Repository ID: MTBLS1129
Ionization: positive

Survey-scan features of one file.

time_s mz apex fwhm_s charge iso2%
361 520.575 1.9e4 2 - -
361 314.305 1.8e4 3 1 -
361 459.356 1.7e4 3 1 -
361 604.293 1.6e4 3 1 7
361 291.650 1.6e4 3 2 -
362 279.650 8.2e4 2 2 -
362 291.646 1.7e4 3 2 -
367 424.342 2.6e4 3 1 3
370 496.339 2.7e5 3 1 2
370 518.321 2.3e4 3 1 -
370 267.648 4.1e4 3 2 -
370 104.106 3.1e4 3 1 -
371 457.279 1.8e5 3 1 2
371 452.321 2.8e4 3 1 -
371 340.320 1.6e4 4 1 -
373 480.307 1.9e4 5 1 5
374 369.350 2.2e4 73 - -
374 332.331 1.8e4 3 1 -
376 752.515 6.5e4 3 1 7
376 546.355 1.6e4 3 1 5
376 269.210 8.9e4 3 1 -
376 313.236 3.4e5 2 1 1
377 357.262 7.5e4 3 1 -
377 291.252 2.2e4 3 1 -
377 492.240 1.7e4 3 1 -
377 454.294 2.8e5 3 1 2
377 708.489 1.7e5 3 1 6
377 335.278 4.2e4 3 - -
377 713.441 3.0e4 3 1 8
377 246.623 2.9e4 3 - -
377 476.274 2.5e4 3 1 -
377 436.282 2.2e4 3 1 -
378 664.464 2.9e5 3 1 5
378 669.419 4.7e4 3 1 6
378 494.290 1.4e4 2 2 -
379 496.342 3.2e6 3 1 3
379 518.322 8.6e5 2 1 2
379 267.648 5.1e5 3 2 -
379 496.567 2.1e5 3 1 -
379 580.292 1.2e5 3 - -
379 104.106 1.1e5 5 1 -
379 515.316 9.1e4 2 2 -
379 496.745 7.4e4 3 - -
379 276.654 4.8e4 3 2 -
379 534.291 4.7e4 2 1 8
379 496.859 4.2e4 2 1 -
379 309.625 4.1e4 3 2 -
379 518.555 3.6e4 2 - -
379 366.336 3.6e4 3 1 3
379 459.249 3.5e4 2 1 -
379 478.330 3.4e4 3 1 -
379 597.281 2.6e4 3 1 -
379 603.298 2.1e4 2 1 5
379 497.972 1.4e4 2 - -
379 620.435 4.3e5 3 1 4
379 625.393 6.8e4 3 1 4
379 480.308 1.8e4 3 - -
380 576.409 5.2e5 3 1 4
380 581.367 9.0e4 3 1 4
380 576.655 1.7e4 3 - -
380 559.382 1.5e4 3 - -
381 522.355 6.2e4 3 1 3
381 280.657 1.4e4 3 2 -
381 537.342 1.2e5 3 1 3
381 402.358 1.0e5 3 1 3
381 365.135 4.8e4 7 1 3
381 532.387 4.8e5 3 1 3
381 515.358 2.0e4 3 - -
382 488.357 2.9e5 3 1 3
382 421.233 1.0e5 3 1 2
382 399.250 3.2e4 3 - -
382 471.331 2.7e4 4 - -
382 493.313 1.9e5 4 1 3
382 400.341 3.2e5 3 1 -
382 332.332 5.1e4 3 1 2
382 472.359 1.5e4 3 - -
383 405.261 2.3e5 3 1 2
383 449.289 2.1e5 3 1 2
383 444.332 1.4e5 3 1 3
383 427.306 3.3e4 4 - -
383 383.278 2.5e4 4 - -
383 361.235 1.5e5 4 1 2
383 317.209 2.1e4 4 1 -
386 259.631 3.6e4 3 2 -
386 284.330 1.4e4 4 1 -
387 480.310 3.9e5 3 1 2
387 502.288 3.2e4 3 1 -
387 475.212 2.5e4 3 - -
387 518.257 2.3e4 3 1 -
387 462.297 1.9e4 3 1 -
387 339.289 1.9e4 3 1 -
388 522.359 1.1e6 3 1 3
388 522.589 5.0e4 3 1 -
388 606.307 2.8e4 3 1 6
388 544.337 2.0e5 3 1 3
388 280.657 1.5e5 3 2 -
388 426.359 1.4e5 3 1 -
388 104.106 8.1e4 4 1 -
389 438.298 6.4e5 3 1 2
389 238.627 3.9e4 3 2 -
389 460.279 3.7e4 3 1 -
389 438.511 3.0e4 3 - -
389 476.245 2.3e4 3 1 -
389 433.201 2.1e4 3 1 -
389 482.360 1.7e4 3 1 -
391 214.920 8.1e5 1 1 -
391 84.960 7.1e5 1 - -
391 298.045 2.5e4 2 - -
392 428.372 1.5e4 8 1 5
393 383.206 1.7e5 3 1 2
393 411.094 2.6e4 3 - -
395 342.336 9.5e4 3 1 2
398 464.315 1.8e5 4 1 -
398 358.367 9.4e4 3 1 4
398 548.371 2.1e4 3 1 5
400 368.352 1.9e5 3 1 4
400 309.279 1.6e4 3 1 -
401 510.354 3.4e4 3 1 3
402 327.252 5.0e5 3 1 1
402 283.223 1.2e5 3 1 1
402 371.276 6.0e4 3 1 2
402 305.269 3.2e4 3 1 3
402 349.295 2.9e4 3 - -
403 464.315 1.8e5 4 1 3
406 590.425 1.6e4 4 1 -
411 452.313 2.5e4 3 1 4
411 360.361 1.4e4 3 1 -
411 430.390 1.0e5 3 1 3
412 428.373 1.4e5 3 1 -
413 482.324 2.7e4 3 1 -
413 341.305 1.8e4 3 1 -
414 524.368 4.4e4 3 1 4
415 524.372 4.2e4 2 1 4
415 454.389 1.4e4 3 - -
416 312.362 2.1e4 3 1 -
418 688.518 1.5e4 3 1 10
420 644.492 2.2e4 3 1 6
420 425.215 1.6e5 3 1 -
421 84.960 6.2e5 1 - -
421 298.044 2.6e4 2 - -
421 600.467 2.7e4 3 1 -
422 482.326 1.0e6 3 1 2
422 260.641 5.1e4 3 - -
422 520.271 2.9e4 3 1 -
422 504.307 9.8e4 3 1 -
422 464.315 5.6e4 3 1 3
422 341.306 4.3e4 3 1 -
422 482.548 4.0e4 3 1 -
422 477.228 2.0e4 3 - -
422 556.442 2.9e4 3 1 5
423 524.372 1.4e6 3 1 2
423 546.353 2.7e5 3 1 3
423 524.604 5.4e4 3 1 -
423 282.164 2.5e4 3 - -
423 104.107 7.8e4 4 1 -
423 282.167 2.3e4 3 2 -
423 608.324 2.2e4 3 1 7
424 512.416 3.1e4 3 1 -
425 468.389 2.2e4 3 1 -
425 473.344 1.7e4 3 1 -
426 429.319 2.2e4 3 1 -
427 385.292 1.5e4 3 1 -
428 508.340 1.5e4 3 1 -
429 550.387 2.5e4 3 1 5
433 303.231 3.4e4 3 1 -
434 466.328 1.4e6 3 1 4
434 488.312 1.3e5 3 1 5
434 466.549 7.5e4 3 1 -
434 252.643 4.6e4 3 2 -
434 504.279 2.9e4 3 1 -
434 466.721 2.2e4 3 - -
434 461.234 1.9e4 3 1 -
434 294.315 1.8e4 3 1 -
436 485.111 2.8e4 3 1 25
437 279.233 2.4e4 3 1 -
439 492.345 2.6e4 3 - -
440 340.393 2.4e4 3 1 -
445 492.345 3.4e4 4 - -
448 329.249 8.0e4 3 1 2
448 367.194 2.3e4 3 1 -
449 396.457 1.5e4 3 1 -
450 214.920 7.4e5 1 - -
450 84.960 5.8e5 1 - -
452 237.222 1.5e4 3 - -
453 279.092 1.6e4 36 - -
453 735.398 7.3e5 3 1 11
453 735.671 1.9e4 2 - -
454 719.427 3.9e6 3 1 11
454 742.501 4.9e5 2 1 7
454 719.696 2.4e5 3 1 3
454 719.910 8.7e4 3 1 -
454 719.801 7.9e4 2 - -
454 720.042 5.7e4 3 1 -
454 368.199 2.9e4 3 2 -
454 377.185 1.7e4 3 2 -
454 721.185 1.5e4 2 - -
454 714.469 4.3e5 3 1 7
454 473.193 3.4e5 3 1 3
454 307.131 1.1e5 3 1 2
454 455.181 2.1e4 3 1 5
455 259.170 3.8e4 3 1 -
455 305.248 9.3e5 3 1 1
455 717.409 7.7e5 2 1 -
455 287.239 8.8e4 3 1 2
455 361.167 8.2e4 3 1 36
455 343.196 7.8e4 3 1 2
455 733.380 4.7e4 3 1 -
455 349.211 4.4e4 3 1 -
455 269.227 2.8e4 3 - -
455 740.485 2.4e4 3 - -
455 717.682 2.4e4 2 1 -
455 118.065 1.7e4 200 - -
455 221.154 1.4e4 3 1 -
456 270.279 2.7e4 3 1 -
456 410.471 1.6e4 3 1 -
457 282.281 2.7e4 4 1 -
457 425.288 1.6e4 3 - -
458 368.426 2.9e5 3 1 2
459 331.263 3.0e4 3 1 -
460 279.096 1.9e4 6 - -
461 447.249 1.7e4 10 1 -
461 263.237 2.0e5 3 1 2
461 337.169 1.1e5 3 1 34
461 828.550 7.8e4 4 1 -
461 245.227 4.8e4 3 1 -
461 319.195 2.0e4 3 1 -
461 281.247 1.7e4 3 - -
462 806.564 1.0e5 42 1 -
462 752.521 5.3e4 4 1 19
462 854.562 1.9e4 4 1 -
462 727.565 1.8e4 32 1 -
462 766.566 1.4e4 4 - -
463 730.538 3.3e4 44 - -
464 313.275 4.2e4 3 1 -
466 279.096 1.9e4 4 - -
467 628.499 1.6e4 3 1 -
468 282.222 9.0e4 3 1 2
468 584.473 1.7e4 3 1 -
469 540.445 1.8e4 3 1 -
470 512.502 2.4e4 3 1 5
470 339.289 1.7e4 4 1 -
470 438.503 2.6e4 3 1 -
471 307.263 2.1e4 3 1 -
472 91.506 1.6e4 28 - -
472 457.350 1.6e4 3 1 -
472 413.324 1.5e4 2 1 -
473 90.508 4.4e4 26 - -
473 559.130 2.0e4 3 1 29
473 141.984 4.2e4 26 - -
473 279.096 2.0e4 3 - -
474 139.989 1.2e5 26 - -
474 99.513 1.5e4 28 - -
475 98.962 1.9e4 25 1 -
475 140.997 1.4e4 73 - -
477 452.519 1.5e4 3 1 -
477 184.986 1.7e4 31 - -
478 279.092 2.0e4 15 - -
478 103.956 1.5e4 184 - -
479 494.359 1.3e5 4 1 -
479 516.344 4.7e4 4 1 -
480 125.986 2.2e4 1 - -
480 284.297 1.8e4 3 - -
481 760.582 1.3e5 50 1 -
481 675.542 1.3e5 12 1 6
481 697.523 1.2e5 13 1 6
481 703.572 1.2e5 45 1 14
481 756.551 7.8e4 41 1 -
481 758.567 6.7e4 44 1 -
481 520.377 1.5e4 4 1 -
482 406.331 1.4e5 5 1 3
482 338.342 7.8e4 4 1 2
483 488.358 2.9e4 76 - -
484 540.533 2.0e4 3 1 6
484 184.074 1.6e4 39 - -
485 786.598 3.7e4 52 1 -
485 748.525 1.9e4 32 - -
485 198.185 6.5e4 104 - -
486 726.555 3.7e4 34 - -
486 473.264 3.2e4 11 1 -
486 537.339 3.0e4 56 1 -
486 395.220 2.2e4 3 1 38
486 581.365 2.5e4 43 1 7
487 194.154 1.5e4 119 - -
487 834.595 1.4e4 19 - -
487 196.171 1.9e5 60 1 -
487 701.558 5.6e4 13 1 -
488 625.390 1.6e4 44 1 -
489 782.567 3.6e5 36 1 -
489 804.549 2.4e5 16 1 -
489 808.582 1.7e5 21 1 26
489 830.566 1.4e5 10 1 -
489 725.554 1.3e5 33 - -
489 780.551 8.9e4 27 1 -
489 723.539 7.9e4 9 1 -
489 778.534 7.5e4 22 1 -
489 832.578 4.4e4 27 - -
489 766.562 2.2e4 15 - -
493 310.311 2.4e4 12 1 -
494 284.295 2.9e4 4 1 -
494 473.298 2.5e4 3 1 4
494 451.317 1.6e4 3 1 -
497 279.092 1.8e4 4 - -
508 663.453 2.1e4 11 - -
508 708.506 2.1e4 11 - -
509 688.533 1.8e4 4 1 -
510 644.508 1.9e4 4 1 -
510 649.463 1.5e4 4 1 7
510 279.092 1.5e4 8 - -
510 209.203 1.7e4 2 - -
511 766.567 1.5e4 19 - -
511 605.439 2.4e4 4 1 -
511 600.482 2.0e4 4 1 6
511 561.412 3.1e4 4 1 5
511 517.386 2.2e4 4 1 4
511 556.456 1.7e4 4 1 7
515 413.266 3.8e5 3 1 2
516 391.284 5.0e4 4 1 7
519 784.581 5.6e4 15 1 -
520 754.533 1.5e4 12 1 -
520 234.040 1.9e4 153 1 -
520 732.552 2.7e4 17 1 -
526 338.342 1.3e5 3 1 2
540 209.203 1.8e4 1 - -
540 332.335 1.4e4 2 - -
541 149.931 1.6e4 65 - -
559 147.931 1.7e4 63 - -
570 284.298 2.5e4 2 - -
570 332.335 1.7e4 2 - -
573 553.391 2.0e5 4 1 7
573 531.409 8.7e4 3 1 9
600 304.304 4.3e4 2 - -
600 216.918 2.8e4 2 - -
600 209.203 2.1e4 3 - -
602 125.084 2.0e4 171 - -
630 216.917 2.5e4 3 - -
630 284.296 1.5e4 3 - -
634 102.128 3.1e4 6 1 -
635 144.984 1.8e6 2 1 45
635 103.956 1.1e6 2 1 38
635 493.312 7.9e4 3 1 3
635 537.341 7.7e4 3 1 4
635 581.367 6.9e4 3 1 -
635 449.287 5.8e4 3 1 -
635 413.266 4.8e4 2 1 -
635 625.390 4.4e4 2 1 -
635 405.260 4.2e4 3 1 -
635 147.103 3.6e4 2 - -
635 669.417 2.6e4 2 1 -
635 118.123 2.4e4 6 - -
635 106.059 2.4e4 1 - -
635 361.235 1.7e4 2 - -
635 124.088 2.8e5 6 - -
635 226.952 4.4e4 2 - -
635 158.965 2.5e4 3 - -
635 165.113 2.4e4 2 - -
636 850.551 5.3e5 1 1 8
636 876.569 3.0e5 2 1 27
636 848.541 2.2e5 1 1 -
636 798.541 1.5e5 1 - -
636 824.551 1.0e5 1 - -
636 247.167 8.4e4 1 - -
636 874.552 7.1e4 1 - -
636 822.529 6.2e4 2 1 -
636 900.569 4.8e4 1 - -
636 808.870 3.4e4 1 - -
636 261.130 3.1e4 3 - -
636 305.158 2.7e4 2 - -
636 782.565 1.9e6 2 1 -
636 725.554 1.8e6 1 1 9
636 808.582 1.3e6 1 1 -
636 780.551 1.0e6 2 1 -
636 806.564 4.1e5 2 1 -
636 139.988 3.0e5 4 1 37
636 832.578 2.9e5 1 1 -
636 754.537 1.8e5 2 1 -
636 834.589 9.9e4 2 1 -
636 766.569 9.0e4 2 - -
636 782.850 7.2e4 1 - -
636 756.548 6.6e4 1 - -
636 804.551 5.5e4 2 1 -
636 349.183 4.0e4 2 1 -
636 816.581 3.2e4 2 1 -
636 793.556 3.1e4 2 - -
636 723.495 2.8e4 1 - -
636 818.594 1.6e4 2 - -
636 828.550 1.6e4 2 - -
636 858.588 1.6e4 2 - -
636 797.514 1.4e4 2 - -
636 810.596 6.8e5 2 1 16
636 214.918 2.3e5 1 - -
636 768.579 1.3e5 2 1 -
636 742.553 5.6e4 2 - -
636 836.612 4.6e4 2 1 21
636 239.966 4.0e4 1 - -
636 344.874 3.9e4 1 - -
636 764.546 3.8e4 2 1 -
636 474.833 2.8e4 1 - -
636 232.927 2.7e4 2 - -
636 198.940 2.4e4 1 - -
636 791.559 2.3e4 2 - -
